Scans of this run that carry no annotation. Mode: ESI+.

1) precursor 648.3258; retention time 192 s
102.0578[46];
113.0476[8];
117.0780[13];
124.0683[27];
133.0724[100];
134.0741[8];
137.0495[6];
138.0194[5];
144.0628[30];
146.0791[22];
149.0675[7];
155.0839[15];
161.0988[5];
166.0724[27];
168.0881[8];
175.0776[9];
177.0929[57];
188.0833[22];
190.0995[11];
199.1017[8];
212.1101[6];
219.0968[6];
221.1165[9];
226.0647[8];
232.1050[7];
243.0916[5];
265.1414[11];
287.1184[5];
305.1288[6];
309.1632[5];
314.1243[6];
393.1725[6];
437.1917[6];
438.1982[5];
481.2148[11];
569.2521[7]

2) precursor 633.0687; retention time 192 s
102.0564[65];
111.0634[21];
113.0476[14];
124.0682[65];
125.0082[8];
131.0578[11];
133.0719[100];
134.0777[20];
138.9929[14];
140.0353[10];
144.0614[14];
146.0775[28];
152.0450[15];
155.0834[28];
160.0296[9];
161.0496[8];
168.0916[31];
177.0924[80];
188.0835[13];
204.0536[8];
207.0267[13];
210.1002[18];
221.1129[34];
223.1314[8];
233.0461[10];
239.1253[11];
255.9551[9];
259.0618[12];
288.9554[9];
381.6763[9];
390.4792[9];
414.9435[9];
457.5122[10];
469.0418[11];
508.2351[11];
513.2167[11]

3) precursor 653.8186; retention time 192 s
102.0575[35];
111.0617[6];
113.0474[5];
117.0801[4];
124.0676[55];
131.0556[9];
133.0723[100];
134.0746[8];
142.0749[3];
144.0624[11];
146.0790[31];
152.0443[5];
155.0826[23];
157.0646[4];
159.0880[6];
160.0347[4];
166.0732[20];
168.0904[14];
175.0806[5];
177.0938[67];
178.0991[4];
188.0847[7];
190.1021[4];
196.0644[10];
199.1018[9];
210.0923[7];
221.1150[13];
265.1366[9];
283.1410[4];
305.1234[4];
309.1583[5];
350.1479[4];
437.1861[4];
460.2297[5];
507.2269[5];
551.2554[4]

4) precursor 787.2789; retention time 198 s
89.0665[3];
102.0743[41];
111.0814[7];
113.0660[6];
115.0831[3];
117.0996[9];
124.0884[35];
125.0917[5];
131.0750[5];
133.0945[100];
134.0967[5];
144.0867[14];
146.1033[30];
147.0451[3];
155.1090[15];
157.0948[3];
159.1137[6];
161.1276[3];
166.0996[7];
168.1188[15];
175.1076[11];
177.1236[65];
178.1260[4];
188.1164[6];
190.1303[5];
199.1374[9];
204.0826[3];
210.1304[3];
212.1456[4];
221.1510[13];
232.1453[4];
233.7999[3];
265.1825[3];
479.2842[3]

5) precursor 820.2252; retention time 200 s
102.0652[36];
103.0678[3];
111.0706[6];
113.0565[5];
115.0736[7];
117.0888[8];
124.0780[32];
131.0664[10];
133.0820[100];
134.0843[7];
135.0870[5];
143.0634[3];
144.0732[8];
146.0894[40];
151.0571[4];
155.0942[19];
159.0987[5];
160.0413[3];
161.1166[4];
166.0639[4];
166.0856[7];
168.1005[9];
174.0665[3];
175.0939[9];
177.1067[52];
178.1113[3];
182.0539[7];
188.0968[6];
190.1146[5];
195.0813[4];
199.1182[11];
210.1095[12];
219.1202[3];
221.1314[19];
265.1582[6];
481.2510[3]

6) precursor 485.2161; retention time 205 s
102.0515[44];
111.0538[31];
114.0283[15];
117.0734[14];
118.0426[12];
124.0586[38];
126.0205[12];
133.0652[100];
134.0673[16];
137.0384[22];
144.0518[63];
144.9952[15];
146.0728[45];
152.0357[19];
160.0167[23];
160.9689[12];
163.0006[15];
170.9855[12];
174.0433[38];
175.0654[13];
177.0832[55];
184.0441[13];
186.1072[12];
188.0673[12];
196.0547[28];
199.0638[12];
218.9131[12];
231.0307[13];
233.0314[15];
250.0751[12];
280.0342[13];
287.0973[13];
321.0755[14];
349.1295[18];
355.1099[13];
437.1605[14]

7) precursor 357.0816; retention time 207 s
93.0680[10];
99.0500[10];
105.0625[35];
107.0798[14];
114.0854[12];
123.0730[24];
133.0571[73];
134.0600[18];
135.1069[10];
142.1342[10];
145.0248[27];
149.0895[11];
153.0118[11];
155.1025[10];
156.0669[10];
156.8775[12];
163.1404[10];
184.0050[11];
186.0114[19];
189.0115[100];
190.0173[10];
192.0836[13];
203.0911[12];
207.0204[94];
208.0246[11];
222.0453[11];
225.0303[63];
228.1107[11];
233.0243[12];
243.0399[54];
257.0056[12];
261.0509[10];
267.1594[11];
274.0831[12];
336.0728[12];
339.0669[11]

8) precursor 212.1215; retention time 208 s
57.9921[5];
96.9700[6];
100.0336[5];
103.0487[9];
105.0630[44];
106.0669[15];
107.9228[6];
114.9512[4];
123.0399[9];
131.9282[6];
133.0575[100];
134.0609[10];
135.1069[5];
139.0006[9];
145.0244[49];
146.0272[8];
146.0543[5];
150.9227[5];
152.9390[8];
156.1069[5];
160.8761[5];
160.9946[7];
161.9915[6];
178.0679[5];
178.9907[5];
180.0000[13];
184.1695[5];
189.0119[47];
190.0159[5];
191.0077[5];
191.1646[5];
194.0153[7];
197.0744[5];
207.0213[39];
208.0222[8];
209.0287[6]

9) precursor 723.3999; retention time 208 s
102.0621[30];
115.0681[11];
117.0843[9];
124.0735[34];
128.0373[8];
133.0788[100];
134.0816[9];
144.0690[42];
146.0847[30];
155.0902[14];
157.0777[9];
166.0811[44];
168.0970[18];
175.0802[13];
177.1025[60];
178.1077[8];
188.0923[39];
190.1105[12];
196.0757[16];
199.0827[15];
206.7687[7];
210.1042[16];
221.1264[16];
232.1180[17];
233.0582[10];
243.1091[8];
254.1293[15];
276.1400[9];
287.1299[10];
331.1548[12];
394.1880[7];
437.2156[7];
479.2264[7];
481.2375[9];
613.3049[9];
658.3298[7]

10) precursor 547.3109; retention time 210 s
102.0631[71];
115.0708[15];
124.0249[8];
124.0752[27];
133.0804[100];
134.0844[11];
137.0580[19];
139.0017[9];
143.0632[10];
144.0701[24];
146.0881[20];
148.0490[12];
149.0890[8];
152.0534[10];
155.0902[12];
161.0749[8];
163.0211[9];
166.0836[10];
168.0982[11];
174.0717[9];
175.0798[16];
177.1034[28];
182.0486[9];
188.0950[8];
204.0653[10];
207.0441[8];
210.1108[18];
218.0879[17];
251.0712[13];
267.0748[8];
271.1150[9];
277.0858[8];
359.1634[11];
371.2108[14];
435.2052[9];
481.2443[8]

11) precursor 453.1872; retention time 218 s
123.0440[12];
140.9276[13];
163.0718[11];
168.0128[16];
173.0563[11];
177.0908[11];
187.0052[10];
190.9949[17];
191.0526[11];
193.0820[16];
199.1483[12];
200.0751[12];
203.0184[12];
207.0321[11];
209.1131[14];
223.0876[19];
223.1440[11];
237.1413[17];
238.1179[12];
259.1219[11];
263.1338[13];
270.9817[12];
275.0675[12];
275.0939[11];
280.9604[11];
293.1205[10];
301.1001[14];
311.1578[10];
313.1913[11];
330.9910[11];
343.0975[12];
353.2166[11];
361.0487[13];
385.8330[13];
389.0883[11];
453.1858[100]

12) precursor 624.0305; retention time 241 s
475.9907[3];
477.9871[5];
540.0043[12];
558.0144[4];
622.0283[100]

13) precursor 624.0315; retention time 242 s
477.9875[5];
540.0042[11];
558.0137[4];
622.0281[100]

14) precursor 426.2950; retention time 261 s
97.1117[9];
98.9815[12];
104.1059[50];
105.0664[9];
105.1103[12];
108.9940[9];
118.0914[10];
123.0465[10];
124.9985[22];
133.0624[14];
136.9610[8];
137.0587[12];
143.0262[10];
151.0837[8];
152.0415[11];
166.0634[16];
177.0116[9];
180.0740[8];
184.0709[100];
193.0802[9];
207.0945[8];
217.0956[10];
227.1048[9];
236.0337[11];
239.1282[8];
243.0076[9];
253.0940[11];
257.9747[8];
277.1419[8];
295.1525[13];
314.8964[8];
332.2170[8];
349.2271[8];
386.1417[10];
393.1433[8];
426.2982[36]

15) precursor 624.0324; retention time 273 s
477.9863[4];
540.0044[11];
558.0134[3];
622.0286[100]

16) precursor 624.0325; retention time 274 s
393.9688[3];
475.9925[4];
477.9872[5];
540.0043[14];
558.0147[5];
622.0285[100]

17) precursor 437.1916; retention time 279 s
119.0847[2];
140.9852[2];
163.0085[2];
165.0911[1];
165.9557[1];
166.0605[1];
166.9376[2];
176.9428[2];
184.0218[1];
187.1467[1];
193.9236[2];
198.9970[2];
207.0259[1];
211.0378[1];
213.0952[1];
215.1027[2];
219.1359[2];
241.1118[1];
243.1068[1];
244.8641[1];
247.0619[1];
285.1273[1];
290.1572[1];
295.1945[2];
297.0231[1];
303.1189[4];
308.1603[1];
309.1649[2];
317.1632[2];
324.2237[1];
335.2067[2];
369.1807[1];
403.4277[2];
431.0955[2];
435.2782[1];
437.1906[100]

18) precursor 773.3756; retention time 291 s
175.0137[9];
231.0765[4];
275.0659[5];
331.1292[100];
332.1312[16];
387.1911[78];
388.1944[14]

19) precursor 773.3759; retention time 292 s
175.0142[10];
231.0760[12];
275.0658[7];
331.1286[100];
332.1321[16];
387.1910[68];
388.1944[16]

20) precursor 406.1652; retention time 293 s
98.9854[6];
101.0618[9];
119.0676[7];
129.0664[7];
134.1078[6];
135.0786[5];
175.0143[87];
177.0176[5];
184.0730[5];
187.0216[6];
195.0296[10];
203.0128[5];
207.0831[5];
222.9156[5];
227.0426[16];
228.0494[7];
230.9009[5];
231.0751[28];
232.0753[11];
235.0545[5];
240.9884[6];
249.1503[5];
253.9771[5];
254.9886[9];
264.1281[5];
275.0657[37];
281.0105[5];
320.9820[7];
325.0869[8];
331.1281[100];
332.1311[25];
333.1306[6];
341.2392[5];
342.9959[6];
387.1866[22];
387.2223[7]

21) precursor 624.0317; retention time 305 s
475.9917[3];
477.9871[4];
540.0038[11];
558.0139[3];
622.0282[100]

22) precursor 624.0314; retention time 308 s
477.9877[5];
540.0046[11];
558.0145[4];
622.0283[100]

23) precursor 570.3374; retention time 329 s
104.1083[11];
124.9982[4];
136.9295[4];
149.0287[3];
166.0614[4];
184.0723[100];
185.0751[10];
186.0763[6];
213.0410[3];
222.0893[4];
228.9751[4];
238.0801[4];
239.0952[4];
256.0928[11];
258.1024[4];
282.1032[4];
299.1125[5];
300.1126[4];
312.1189[10];
313.1261[5];
317.1950[4];
327.1467[3];
337.2071[3];
340.1513[6];
383.1981[3];
412.2095[6];
455.1776[4];
473.1935[4]

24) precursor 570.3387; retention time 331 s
124.9960[12];
131.0160[7];
133.0694[7];
139.1448[6];
140.0665[8];
155.0133[6];
163.1914[8];
184.0726[100];
185.0714[7];
192.9617[14];
197.1508[6];
209.0760[6];
239.0937[6];
246.1350[7];
256.0914[10];
261.9264[6];
289.9384[7];
293.1345[7];
299.1858[7];
312.1190[8];
312.2918[6];
313.1031[6];
313.2714[14];
324.1166[6];
324.9581[7];
327.2087[7];
335.1888[8];
337.9347[7];
361.7331[7];
376.6816[6];
392.8936[6];
422.1741[6];
460.2524[7];
469.2427[6];
475.9796[7];
489.9989[11]

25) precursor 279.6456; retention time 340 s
104.1069[55];
105.1072[9];
110.9758[6];
112.9906[40];
118.9192[24];
121.0279[12];
124.9988[22];
130.9963[9];
135.9253[7];
136.9304[50];
137.0124[8];
139.0286[7];
153.9393[7];
154.9395[42];
159.0712[7];
162.9458[36];
163.9543[12];
166.0633[18];
167.0469[7];
172.9499[11];
175.0208[7];
180.9563[52];
184.0721[100];
190.9605[7];
192.9578[19];
192.9931[6];
198.9650[20];
200.9834[6];
210.9657[23];
224.1028[10];
226.0115[7];
230.2704[7];
236.9756[6];
240.0984[13];
254.9935[10];
258.0475[9]

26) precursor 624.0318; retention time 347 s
475.9906[3];
477.9873[5];
540.0040[12];
558.0142[4];
622.0285[100]

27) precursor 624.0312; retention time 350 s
477.9869[5];
540.0044[12];
622.0284[100]

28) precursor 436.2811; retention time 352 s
112.9980[11];
121.0978[11];
123.0789[10];
124.0179[13];
136.9333[11];
140.0679[9];
140.9893[8];
141.9563[13];
163.0747[9];
165.0887[13];
165.1679[10];
175.1102[9];
184.0696[14];
192.9590[12];
208.0255[10];
210.9601[10];
216.9787[8];
227.1530[12];
231.0825[13];
240.9609[14];
241.1152[10];
246.9935[11];
264.2750[31];
267.7882[10];
282.3024[10];
285.1949[9];
330.9446[9];
337.1935[11];
345.0610[10];
358.2485[12];
363.2168[9];
390.2191[11];
393.1787[100];
394.1804[17];
405.1308[12];
411.1907[9]

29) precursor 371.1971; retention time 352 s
131.0684[3];
147.1144[7];
175.0146[100];
176.0184[13];
187.0162[7];
193.0289[8];
216.9612[3];
229.0628[3];
231.0769[9];
241.0637[5];
247.9327[4];
254.9318[3];
259.0724[23];
276.9802[4];
285.9439[4];
315.1337[39];
316.1376[5];
317.1411[3];
318.1241[3]

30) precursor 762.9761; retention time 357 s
104.1062[24];
184.0722[100];
185.0746[9];
186.0758[4];
459.2460[14];
460.2456[4];
478.3253[4];
496.3376[6];
515.3085[7];
515.8096[4];
518.3193[11];
519.3212[3];
760.5776[4]

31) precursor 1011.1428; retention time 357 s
104.1067[32];
184.0731[7];
459.2461[36];
460.2499[11];
496.3398[16];
497.3388[3];
518.3193[100];
519.3223[21];
534.2881[3];
1011.1367[3]

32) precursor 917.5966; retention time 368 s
155.0095[5];
198.0515[4];
216.0623[7];
265.2516[4];
266.2831[13];
284.2938[9];
308.2932[7];
339.2879[100];
340.2910[22];
341.2943[3];
419.2535[9];
420.2849[9];
438.2961[62];
439.2992[14];
462.2959[23];
463.2998[7];
480.3076[91];
481.3101[21];
482.3131[5];
482.3586[4]

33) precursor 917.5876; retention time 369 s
142.0252[3];
155.0076[5];
216.0585[4];
265.2520[4];
266.2803[16];
267.2830[4];
284.2913[11];
308.2916[7];
339.2842[100];
340.2875[21];
341.2896[3];
364.2580[3];
395.2477[3];
419.2489[11];
420.2808[9];
421.2836[3];
438.2921[61];
439.2934[14];
462.2913[26];
463.2953[7];
480.3019[96];
481.3048[18];
482.3047[3]

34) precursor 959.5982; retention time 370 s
104.1053[13];
184.0700[23];
216.0578[4];
308.2880[4];
339.2845[46];
340.2878[10];
419.2504[4];
462.2902[12];
480.3030[42];
481.3061[10];
504.3358[4];
522.3480[100];
523.3507[29];
524.3526[6];
544.3261[3]

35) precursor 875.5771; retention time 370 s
104.1082[8];
155.0065[4];
184.0702[11];
198.0507[11];
205.7619[5];
251.2012[4];
266.2807[30];
267.2832[15];
284.2884[18];
285.2935[6];
332.1429[4];
350.0901[4];
364.2513[7];
365.2580[4];
381.9314[4];
390.7376[4];
395.2440[6];
400.2763[5];
408.4664[4];
420.2789[25];
438.2927[100];
439.2985[18];
440.2972[7];
480.2990[7];
484.8279[5];
485.2586[6];
486.2586[4];
491.2171[5];
498.7839[4];
518.3136[7];
522.3478[9];
544.3300[20];
545.3291[10];
622.0436[4];
782.5786[4];
854.5160[4]

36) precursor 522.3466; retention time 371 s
104.1049[31];
124.9969[10];
184.0704[100];
185.0721[9];
258.1034[4];
339.2803[7];
504.3324[6];
522.3447[24]

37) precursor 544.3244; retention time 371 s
104.1045[27];
146.9779[21];
184.0681[3];
339.2805[17];
340.2833[4];
441.2242[4];
485.2524[100];
486.2550[26];
487.2573[4];
504.3318[4];
544.3228[21]

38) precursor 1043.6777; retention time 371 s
104.1047[9];
184.0689[19];
504.3317[5];
522.3442[100];
523.3463[28];
524.3487[5];
1043.6783[13]

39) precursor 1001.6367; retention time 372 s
104.1045[16];
184.0687[24];
240.0933[3];
480.3325[79];
481.3359[18];
482.3412[4];
504.3312[4];
522.3430[100];
523.3463[32];
524.3467[5]

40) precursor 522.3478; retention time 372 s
104.1054[49];
105.1078[3];
124.9971[20];
166.0585[7];
184.0714[100];
185.0718[18];
258.1035[8];
339.2805[12];
504.3327[13];
505.3355[4];
522.3454[30]

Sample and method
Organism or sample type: Homo sapiens
MS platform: maXis
Study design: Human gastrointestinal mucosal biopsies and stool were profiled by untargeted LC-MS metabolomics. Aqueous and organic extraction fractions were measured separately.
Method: organic extract, maXis
Material: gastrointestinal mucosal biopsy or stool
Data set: Human dataset
Tags: Human, Gastrointestinal tract
